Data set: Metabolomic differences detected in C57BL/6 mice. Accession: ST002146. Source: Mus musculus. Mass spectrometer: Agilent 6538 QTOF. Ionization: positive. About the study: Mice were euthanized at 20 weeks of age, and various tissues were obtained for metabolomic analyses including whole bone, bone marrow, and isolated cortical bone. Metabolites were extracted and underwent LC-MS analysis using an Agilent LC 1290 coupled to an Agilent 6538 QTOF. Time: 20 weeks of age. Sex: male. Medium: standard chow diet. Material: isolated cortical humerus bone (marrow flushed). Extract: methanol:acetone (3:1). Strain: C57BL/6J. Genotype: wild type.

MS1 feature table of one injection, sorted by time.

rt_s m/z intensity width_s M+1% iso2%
211 534.620 2.2e3 11 - -
211 766.444 2.1e3 15 - -
211 1158.169 2.1e3 8 - -
211 748.478 2.0e3 18 - -
211 982.304 1.9e3 18 - -
211 100.914 1.9e3 8 - -
211 732.494 1.9e3 18 - -
211 956.292 1.9e3 18 - -
211 984.298 1.7e3 15 - -
211 940.324 1.6e3 7 - -
211 878.415 1.6e3 7 - -
211 1032.226 1.4e3 8 - -
211 1160.170 1.4e3 14 - -
213 404.681 4.3e3 14 - -
213 846.327 3.8e3 12 - -
213 664.516 3.3e3 19 - -
213 832.350 3.2e3 11 - -
213 856.360 3.2e3 14 - -
213 840.386 3.0e3 10 - -
213 654.486 2.9e3 8 - -
213 522.594 2.9e3 11 - -
213 782.422 2.8e3 18 - -
213 608.549 2.6e3 12 - -
213 490.637 2.5e3 15 - -
213 698.459 2.5e3 12 - -
213 650.533 2.4e3 16 - -
213 766.454 2.3e3 10 - -
213 726.464 2.2e3 8 - -
213 482.605 2.2e3 14 - -
213 892.394 1.9e3 12 - -
213 662.518 1.9e3 12 - -
213 958.294 1.9e3 14 - -
213 972.275 1.9e3 10 - -
213 1132.161 1.9e3 12 - -
213 1046.211 1.8e3 12 - -
213 974.265 1.7e3 11 - -
213 998.277 1.6e3 11 - -
213 1142.191 1.6e3 11 - -
213 1100.211 1.5e3 10 - -
213 1104.160 1.5e3 10 - -
213 1000.270 1.5e3 14 - -
213 1048.198 1.5e3 10 - -
213 1176.141 1.5e3 5 - -
213 188.160 1.5e3 8 - -
213 1018.243 1.4e3 8 - -
213 1236.074 1.4e3 11 - -
213 1058.236 1.3e3 5 - -
213 920.384 1.3e3 16 - -
213 1042.256 1.2e3 10 - -
214 288.765 7.5e3 18 - -
214 286.765 5.4e3 18 - -
214 290.760 4.5e3 14 - -
214 848.323 3.2e3 12 - -
214 462.638 3.2e3 12 - -
214 838.381 3.2e3 12 - -
214 816.374 3.0e3 14 - -
214 828.352 3.0e3 15 - -
214 488.644 3.0e3 18 - -
214 622.527 2.9e3 12 - -
214 870.333 2.9e3 11 - -
214 740.441 2.8e3 14 - -
214 666.507 2.7e3 14 - -
214 624.524 2.7e3 12 - -
214 722.467 2.7e3 16 - -
214 798.399 2.7e3 14 - -
214 844.334 2.6e3 10 - -
214 854.358 2.6e3 12 - -
214 520.593 2.6e3 18 - -
214 588.580 2.5e3 15 - -
214 756.416 2.4e3 15 - -
214 412.710 2.4e3 20 - -
214 796.405 2.4e3 10 - -
214 113.105 2.4e3 11 - -
214 742.439 2.4e3 8 - -
214 672.455 2.3e3 12 - -
214 578.549 2.3e3 12 - -
214 594.526 2.2e3 16 - -
214 866.385 2.2e3 14 - -
214 402.682 2.1e3 12 - -
214 852.358 2.0e3 8 - -
214 418.659 2.0e3 8 - -
214 1106.156 1.9e3 5 - -
214 1074.204 1.8e3 8 - -
214 598.518 1.8e3 10 - -
214 1166.115 1.7e3 11 - -
214 836.385 1.7e3 10 - -
214 1016.252 1.7e3 15 - -
214 1114.183 1.7e3 14 - -
214 1084.232 1.7e3 15 - -
214 1056.231 1.6e3 15 - -
214 966.317 1.5e3 15 - -
214 1030.236 1.5e3 14 - -
214 912.319 1.5e3 12 - -
214 1140.200 1.5e3 8 - -
214 249.190 1.5e3 8 - -
214 1200.148 1.4e3 11 - -
214 934.373 1.3e3 18 - -
214 618.576 1.2e3 14 - -
215 430.685 3.9e3 22 - -
215 422.653 3.6e3 16 - -
